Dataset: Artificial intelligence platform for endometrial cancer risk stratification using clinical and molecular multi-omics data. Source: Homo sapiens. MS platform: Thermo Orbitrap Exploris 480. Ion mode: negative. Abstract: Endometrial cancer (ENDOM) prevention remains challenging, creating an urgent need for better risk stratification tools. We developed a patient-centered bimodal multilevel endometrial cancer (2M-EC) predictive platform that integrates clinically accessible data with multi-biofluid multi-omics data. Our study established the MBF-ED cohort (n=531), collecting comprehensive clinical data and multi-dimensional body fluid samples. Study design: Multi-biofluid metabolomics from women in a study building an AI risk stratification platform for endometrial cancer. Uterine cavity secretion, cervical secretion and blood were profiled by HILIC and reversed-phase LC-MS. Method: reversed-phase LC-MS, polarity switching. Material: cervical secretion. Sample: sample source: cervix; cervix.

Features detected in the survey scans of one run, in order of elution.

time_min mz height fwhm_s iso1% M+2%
6.04 328.249 6.5e5 7 21 -
6.04 243.103 2.5e5 3 - -
6.04 391.245 2.4e5 5 - -
6.04 294.138 2.2e5 4 - -
6.05 223.110 2.0e6 5 11 -
6.06 328.155 2.6e5 3 - -
6.07 419.258 2.2e6 3 25 -
6.07 171.103 1.8e6 7 11 -
6.07 199.134 8.5e5 4 12 -
6.07 173.118 4.4e5 4 - -
6.07 1032.800 3.8e5 3 155 -
6.07 437.177 3.3e5 3 25 -
6.07 1040.460 2.4e5 3 - -
6.08 96.960 2.5e6 9 - -
6.08 83.025 2.0e6 4 - -
6.08 253.134 2.4e5 6 - -
6.09 197.079 2.0e6 4 10 -
6.09 360.196 8.7e5 4 19 -
6.09 333.185 8.6e5 5 15 -
6.09 180.031 3.0e5 5 - -
6.09 253.106 2.6e5 7 - -
6.09 273.066 2.3e5 5 - -
6.09 287.150 2.2e5 4 - -
6.09 361.086 2.2e5 5 - -
6.10 201.113 1.3e6 4 10 -
6.10 179.108 9.5e5 4 14 -
6.10 185.118 7.2e5 5 - -
6.10 125.097 3.0e5 5 - -
6.11 74.025 8.3e5 72 - -
6.11 245.079 4.1e5 4 - -
6.11 180.989 2.2e5 11 - -
6.13 361.165 1.1e6 3 21 -
6.13 211.076 1.0e6 4 15 -
6.13 417.192 5.7e5 5 - -
6.13 179.071 2.6e5 5 - -
6.14 373.163 5.0e5 3 - -
6.14 207.139 2.9e5 3 - -
6.14 541.265 2.3e5 4 - -
6.14 127.076 2.2e5 4 - -
6.15 493.244 9.6e5 4 - -
